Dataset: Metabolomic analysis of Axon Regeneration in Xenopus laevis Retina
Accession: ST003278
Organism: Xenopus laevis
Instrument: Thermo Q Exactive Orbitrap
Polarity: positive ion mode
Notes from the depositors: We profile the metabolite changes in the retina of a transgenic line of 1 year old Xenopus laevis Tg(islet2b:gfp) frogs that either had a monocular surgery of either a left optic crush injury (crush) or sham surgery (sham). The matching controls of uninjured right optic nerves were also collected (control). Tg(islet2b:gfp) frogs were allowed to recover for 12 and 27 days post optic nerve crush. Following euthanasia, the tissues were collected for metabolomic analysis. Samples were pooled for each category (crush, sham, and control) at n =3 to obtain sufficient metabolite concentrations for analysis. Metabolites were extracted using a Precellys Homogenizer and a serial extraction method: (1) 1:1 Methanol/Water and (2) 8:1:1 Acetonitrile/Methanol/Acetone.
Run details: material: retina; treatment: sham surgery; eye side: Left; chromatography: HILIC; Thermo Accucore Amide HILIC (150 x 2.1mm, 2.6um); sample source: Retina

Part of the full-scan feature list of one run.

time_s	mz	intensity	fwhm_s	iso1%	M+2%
48	752.5137	1.5e5	4	55	-
48	299.3053	1.5e5	4	-	-
48	541.2607	1.5e5	3	-	-
48	272.2940	1.5e5	3	-	-
48	380.3360	1.5e5	3	-	-
48	326.2527	1.5e5	4	-	-
48	120.0808	1.5e5	5	-	-
48	239.1484	1.5e5	4	-	-
48	564.3577	1.4e5	4	-	-
48	71.0820	1.4e5	4	-	-
48	155.1539	1.4e5	4	-	-
48	444.3073	1.4e5	4	-	-
48	134.0961	1.4e5	3	-	-
48	434.2657	1.4e5	4	-	-
48	242.2471	1.3e5	6	-	-
48	405.0524	1.3e5	4	-	-
48	708.5096	1.3e5	3	-	-
48	424.3621	1.3e5	4	-	-
48	228.2317	1.2e5	3	-	-
48	114.0663	1.2e5	3	-	-
48	258.2784	1.2e5	4	-	-
49	483.1641	2.7e5	4	-	-
49	526.3572	1.6e5	4	-	-
49	394.3515	1.5e5	4	-	-
49	219.0945	1.5e5	4	-	-
49	540.3728	1.3e5	4	20	-
55	88.1124	8.7e5	6	-	-
55	83.0608	8.0e5	3	-	-
55	87.1002	4.2e5	6	-	-
55	217.1041	2.9e5	6	-	-
55	81.0449	1.6e5	5	-	-
55	123.0790	1.6e5	9	-	-
55	95.0606	1.5e5	7	-	-
55	433.2784	1.3e5	4	-	-
58	83.0608	8.8e5	6	-	-
58	79.9901	5.8e5	6	-	-
58	631.2988	1.7e5	9	-	-
58	87.0922	1.6e5	5	-	-
58	366.3201	1.2e5	6	-	-
61	180.0584	1.1e6	4	8	-
61	206.0821	9.0e5	4	6	-
61	432.2366	8.4e5	4	24	-
61	453.1658	7.5e5	4	29	-
61	460.2677	7.0e5	4	27	-
61	393.2846	6.3e5	4	-	-
61	437.1920	5.0e5	10	26	-
61	398.2400	5.0e5	4	-	-
61	443.3329	4.8e5	10	-	-
61	299.1202	4.2e5	4	16	-
61	179.0632	3.8e5	4	-	-
61	207.0746	3.5e5	4	-	-
61	301.2152	3.2e5	4	31	-
61	438.3775	3.0e5	4	21	-
61	219.0944	2.3e5	4	-	-
61	173.1068	2.3e5	4	-	-
61	479.3577	2.1e5	10	-	-
61	553.3119	2.1e5	4	28	-
61	414.2138	2.0e5	4	27	-
61	399.3068	2.0e5	10	-	-
61	503.3328	1.9e5	9	-	-
61	547.3587	1.9e5	4	33	-
61	394.3514	1.9e5	4	-	-
61	519.3277	1.9e5	9	-	-
61	581.3641	1.7e5	4	-	-
61	371.2756	1.5e5	9	-	-
61	489.3171	1.5e5	4	-	-
61	533.3433	1.5e5	4	-	-
61	220.0896	1.4e5	4	-	-
61	475.3015	1.4e5	9	-	-
61	685.3903	1.4e5	4	-	-
61	385.2911	1.3e5	4	-	-
61	116.1069	1.3e5	4	-	-
66	88.1124	1.0e6	4	-	-
67	556.4402	1.2e6	4	41	-
67	173.1069	1.2e6	3	-	-
67	610.3698	1.2e6	3	39	24
67	409.1821	1.2e6	3	-	-
67	591.3851	1.2e6	3	33	-
67	476.3052	1.2e6	3	22	-
67	620.4344	1.2e6	4	36	-
67	553.3119	1.2e6	3	23	-
67	547.3590	1.2e6	3	29	-
67	503.3329	1.2e6	3	27	-
67	575.4111	1.2e6	3	-	-
67	516.2940	1.2e6	3	27	-
67	566.3437	1.2e6	4	43	44
67	273.1663	1.1e6	3	17	-
67	365.1560	1.1e6	3	-	-
67	337.1452	1.1e6	3	18	23
67	79.9901	1.1e6	3	-	-
67	631.2991	1.1e6	3	34	47
67	587.2729	1.1e6	3	27	42
67	479.3576	1.1e6	3	21	-
67	132.1017	1.1e6	3	-	-
67	517.3696	1.1e6	3	35	-
67	394.3515	1.1e6	3	-	-
67	453.2082	1.1e6	3	-	-
67	342.1008	1.1e6	3	-	-
67	119.1178	1.1e6	3	-	-
67	641.3642	1.1e6	3	31	-
67	155.1441	1.0e6	3	-	-
67	630.4769	1.0e6	4	25	-
67	144.9818	1.0e6	3	-	-
67	410.3463	1.0e6	3	24	-
67	228.2679	1.0e6	3	-	-
67	537.3382	1.0e6	3	36	-
67	123.0552	1.0e6	4	-	-
67	300.2007	1.0e6	3	-	-
67	532.3817	1.0e6	3	53	-
67	519.3278	9.7e5	3	-	-
67	572.4351	9.7e5	3	25	-
67	424.3618	9.6e5	3	21	-
67	118.1226	9.6e5	3	-	-
67	520.3312	9.5e5	4	25	-
67	321.1299	9.4e5	3	-	-
67	318.2782	9.3e5	3	32	-
67	437.2343	9.3e5	3	23	-
67	475.3017	9.3e5	3	-	-
67	563.3538	9.2e5	3	-	-
67	449.2859	8.9e5	3	-	-
67	571.2991	8.7e5	3	-	-
67	547.3800	8.7e5	3	33	-
67	505.3118	8.7e5	3	-	-
67	132.0030	8.6e5	3	-	-
67	414.2139	8.6e5	3	-	-
67	385.2910	8.5e5	3	-	-
67	635.4112	8.5e5	3	39	-
67	434.3113	8.4e5	3	7	-
67	664.4607	8.4e5	4	44	-
67	522.3177	8.4e5	3	32	25
67	208.1174	8.3e5	3	-	-
67	526.3570	8.3e5	3	-	-
67	600.4663	8.2e5	4	26	-
67	348.3249	8.2e5	3	-	-
67	488.3552	8.1e5	3	39	-
67	118.0862	8.1e5	3	-	-
67	489.3379	8.0e5	3	33	-
67	527.2730	8.0e5	3	34	38
67	581.3640	7.9e5	3	37	-
67	518.3095	7.9e5	3	41	-
67	139.1226	7.8e5	3	-	-
67	685.3903	7.7e5	3	40	-
67	125.1072	7.6e5	3	-	-
67	314.3042	7.6e5	3	-	-
67	658.5080	7.6e5	4	45	-
67	277.1039	7.6e5	3	-	-
67	654.3958	7.5e5	4	35	39
67	399.2494	7.5e5	3	8	-
67	549.3382	7.5e5	3	-	-
67	371.2756	7.5e5	3	-	-
67	461.3470	7.4e5	3	45	-
67	577.3698	7.4e5	3	-	-
67	675.3254	7.3e5	3	29	49
67	533.3433	7.3e5	3	47	-
67	396.3308	7.3e5	3	-	-
67	312.2886	7.2e5	3	-	-
67	268.2109	7.1e5	3	-	-
67	497.2343	7.1e5	4	-	-
67	564.3570	7.0e5	3	-	-
67	326.3771	6.9e5	3	-	-
67	509.2862	6.8e5	3	40	-
67	543.2467	6.8e5	3	-	-
67	615.3252	6.7e5	3	-	-
67	561.3957	6.7e5	3	7	-
67	461.2858	6.7e5	3	-	-
67	483.2468	6.6e5	3	-	-
67	625.3902	6.6e5	3	28	-
67	719.3512	6.5e5	3	38	-
67	421.2311	6.4e5	3	-	-
67	616.4611	6.4e5	3	-	-
67	477.3421	6.4e5	3	10	-
67	547.2778	6.3e5	3	31	-
67	659.5815	6.3e5	3	34	-
67	698.4222	6.3e5	4	10	36
67	141.1382	6.2e5	3	-	-
67	607.3800	6.2e5	3	57	-
67	371.0911	6.1e5	3	-	-
67	489.3172	6.1e5	3	-	-
67	296.2938	6.1e5	3	-	-
67	644.4925	6.0e5	3	-	-
67	481.2604	6.0e5	4	-	-
67	366.3203	6.0e5	3	-	-
67	698.5335	6.0e5	3	43	-
67	459.3068	5.9e5	3	36	-
67	431.2755	5.9e5	3	-	-
67	414.3354	5.8e5	3	-	-
67	708.4870	5.8e5	3	9	-
67	313.3202	5.8e5	4	-	-
67	338.2597	5.8e5	3	-	-
67	659.3513	5.8e5	3	-	-
67	357.2599	5.7e5	3	-	-
67	212.1486	5.7e5	3	-	-
67	500.2989	5.6e5	5	-	-
67	349.2726	5.6e5	3	-	-
67	164.0396	5.5e5	3	-	-
67	533.3641	5.3e5	3	-	-
67	621.3959	5.3e5	3	-	-
67	270.2782	5.3e5	3	-	-
67	160.1328	5.2e5	3	-	-
67	619.4376	5.1e5	3	-	-
67	366.2911	5.1e5	3	-	-
67	525.2864	5.1e5	4	-	-
67	220.0791	5.0e5	5	-	-
67	465.2599	4.9e5	3	-	-
67	540.3725	4.9e5	3	-	-
67	729.4162	4.9e5	4	-	-
67	242.2834	4.8e5	3	-	-
67	209.0737	4.8e5	4	-	-
67	251.1846	4.7e5	3	-	-
67	301.0742	4.7e5	4	-	-
67	81.0451	4.7e5	3	-	-
67	415.2102	4.7e5	3	-	-
67	591.4054	4.6e5	3	-	-
67	116.1069	4.6e5	3	-	-
67	593.3645	4.6e5	5	-	-
67	577.3903	4.6e5	3	-	-
67	277.0820	4.6e5	4	-	-
67	444.3296	4.6e5	3	-	-
67	380.3357	4.5e5	3	-	-
67	153.1382	4.5e5	3	-	-
67	146.9800	4.4e5	3	-	-
67	457.2758	4.4e5	5	-	-
67	271.2736	4.4e5	3	-	-
67	231.1266	4.4e5	3	-	-
67	367.1034	4.4e5	5	-	-
67	674.5029	4.4e5	4	-	-
67	285.2891	4.3e5	4	-	-
67	196.2055	4.2e5	3	-	-
67	331.2080	4.2e5	3	-	-
67	527.3099	4.2e5	5	-	-
67	387.0859	4.2e5	5	-	-
67	352.3048	4.1e5	3	-	-
67	342.3356	4.1e5	3	-	-
67	221.0736	4.0e5	4	-	-
67	703.3771	4.0e5	5	-	-
67	449.3473	4.0e5	3	-	-
67	531.3121	4.0e5	4	-	-
67	299.3048	3.9e5	3	-	-
67	635.4319	3.9e5	4	-	-
67	478.2917	3.9e5	3	-	-
67	330.3145	3.8e5	3	-	-
67	496.4193	3.8e5	3	-	-
67	763.3768	3.8e5	3	-	-
67	91.0544	3.8e5	3	-	-
67	374.3405	3.8e5	3	-	-
67	285.3271	3.8e5	3	-	-
67	302.2834	3.7e5	4	-	-
67	228.2316	3.7e5	3	-	-
67	123.0790	3.7e5	3	-	-
67	688.5189	3.7e5	4	-	-
67	634.4497	3.7e5	5	-	-
67	233.0779	3.6e5	3	-	-
67	460.2530	3.5e5	3	-	-
67	540.4454	3.5e5	4	-	-
67	182.1898	3.5e5	3	-	-
67	417.2599	3.5e5	4	-	-
67	649.4479	3.5e5	6	-	-
67	541.2605	3.5e5	3	-	-
67	669.4163	3.5e5	3	-	-
67	158.1536	3.5e5	3	-	-
67	405.2598	3.5e5	3	-	-
67	195.1223	3.4e5	3	-	-
67	702.5341	3.4e5	4	-	-
67	499.2205	3.4e5	4	-	-
67	452.3205	3.4e5	5	-	-
67	663.4630	3.3e5	5	-	-
67	651.4066	3.3e5	3	15	-
67	368.4239	3.3e5	3	-	-
67	501.3748	3.3e5	4	-	-
67	228.1012	3.2e5	4	-	-
67	679.4367	3.2e5	5	-	-
67	355.2806	3.2e5	3	-	-
67	445.2912	3.2e5	4	-	-
67	368.3512	3.1e5	5	-	-
67	249.1048	3.1e5	7	-	-
67	127.1228	3.1e5	4	-	-
67	252.1435	3.1e5	9	-	-
67	439.2209	3.1e5	3	-	-
67	742.4478	3.1e5	4	-	-
67	605.4215	3.0e5	3	-	-
67	665.4218	3.0e5	6	-	-
67	165.0476	3.0e5	4	-	-
67	71.0820	3.0e5	3	-	-
67	695.4323	3.0e5	10	-	-
67	584.4717	2.9e5	4	-	-
67	245.1100	2.9e5	3	-	-
67	603.3212	2.9e5	3	-	-
67	283.1254	2.9e5	8	-	-
67	660.4876	2.9e5	5	-	-
67	253.1084	2.9e5	5	-	-
67	773.4421	2.9e5	3	-	-
67	867.5236	2.9e5	4	77	-
67	289.1401	2.9e5	4	-	-
67	621.4162	2.8e5	3	-	-
67	411.1608	2.7e5	6	-	-
67	150.1274	2.7e5	3	-	-
67	324.1501	2.7e5	5	-	-
67	188.1640	2.7e5	4	-	-
67	703.5375	2.7e5	7	-	-
67	281.1098	2.7e5	7	-	-
67	401.2212	2.6e5	4	-	-
67	637.3899	2.6e5	7	-	-
67	121.9743	2.6e5	3	-	-
67	172.1691	2.6e5	3	-	-
67	485.2438	2.6e5	3	-	-
67	236.0529	2.6e5	5	-	-
67	405.0521	2.6e5	6	-	-
67	713.4421	2.6e5	3	-	-
67	752.5134	2.5e5	5	-	-
67	140.0678	2.5e5	4	-	-
67	457.3483	2.5e5	5	-	-
67	258.2783	2.5e5	5	-	-
67	308.2421	2.5e5	6	-	-
67	786.4736	2.5e5	6	-	-
67	415.2806	2.5e5	5	-	-
67	417.2521	2.5e5	3	-	-
67	466.4088	2.5e5	5	-	-
67	545.3279	2.5e5	5	-	-
67	95.0606	2.4e5	3	-	-
67	261.1053	2.4e5	5	-	-
67	561.3015	2.4e5	5	-	-
67	495.0889	2.4e5	7	-	-
67	100.1123	2.4e5	3	-	-
67	174.1484	2.4e5	8	-	-
67	425.2857	2.3e5	7	-	-
67	723.4626	2.3e5	5	-	-
67	270.3146	2.2e5	4	-	-
67	444.3071	2.2e5	5	-	-
67	408.3670	2.2e5	5	-	-
67	391.1921	2.2e5	5	-	-
67	90.9769	2.2e5	3	-	-
67	458.1437	2.2e5	5	-	-
67	387.2494	2.2e5	4	-	-
67	452.3933	2.2e5	3	-	-
67	718.5287	2.1e5	3	-	-
67	111.0917	2.1e5	3	-	-
67	173.0780	2.0e5	6	-	-
67	709.4471	2.0e5	8	-	-
67	546.3980	2.0e5	7	-	-
67	350.3253	2.0e5	5	-	-
67	269.1098	2.0e5	5	-	-
67	340.3198	2.0e5	5	-	-
67	422.3827	1.9e5	8	-	-
67	722.5034	1.9e5	6	-	-
67	202.1796	1.9e5	5	-	-
67	496.3406	1.8e5	8	-	-
67	796.5392	1.8e5	6	-	-
67	148.0964	1.8e5	5	-	-
67	496.3829	1.8e5	9	-	-
67	312.3614	1.8e5	3	-	-
79	460.2678	1.3e6	3	29	-
79	300.2007	1.3e6	3	-	-
79	483.1639	1.2e6	3	32	-
79	349.1821	1.2e6	3	16	-
79	132.0029	1.1e6	4	-	-
79	256.1746	1.1e6	3	10	-
79	321.1299	1.1e6	3	-	-
79	346.3092	1.0e6	3	24	-
79	443.3328	1.0e6	3	25	11
79	220.0897	1.0e6	3	11	-
79	123.0552	9.9e5	3	6	-
79	365.1560	9.8e5	3	12	-
79	179.0632	9.7e5	3	-	-
79	526.4297	9.7e5	4	25	-
79	553.3118	9.6e5	3	27	-
79	398.2401	9.6e5	4	-	-
79	453.1658	9.4e5	4	-	-
79	438.3775	9.3e5	3	21	-
79	597.3378	9.3e5	3	37	-
79	277.1039	9.1e5	3	-	-
79	487.3589	9.1e5	4	-	-
79	532.3823	8.8e5	3	23	-
79	393.2081	8.5e5	4	16	-
79	482.4035	8.4e5	4	27	-
79	132.1016	8.4e5	3	-	-
79	498.3983	8.3e5	4	20	-
79	631.2988	8.3e5	3	37	29
79	228.2679	8.2e5	3	-	-
79	459.3276	8.1e5	4	20	-
79	620.4345	8.0e5	4	28	-
79	203.1749	7.9e5	3	-	-
79	587.2728	7.9e5	3	31	31
79	473.3433	7.9e5	4	32	-
79	144.9818	7.8e5	3	-	-
79	566.3436	7.8e5	4	29	-
79	421.3159	7.5e5	3	30	-
79	570.4557	7.5e5	4	25	-
79	610.3697	7.5e5	3	37	29
79	409.1821	7.5e5	3	19	-
79	488.3561	7.5e5	3	21	-
79	277.1132	7.4e5	3	-	-
79	415.3015	7.4e5	3	29	-
79	641.3640	7.4e5	3	42	-
79	547.3588	7.3e5	3	33	-
79	576.4084	7.2e5	3	34	-
79	273.1662	7.2e5	3	15	-
79	326.3770	7.2e5	3	24	-
79	493.3119	7.1e5	3	28	-
79	318.2781	7.1e5	3	20	-
79	453.2081	7.1e5	3	-	-
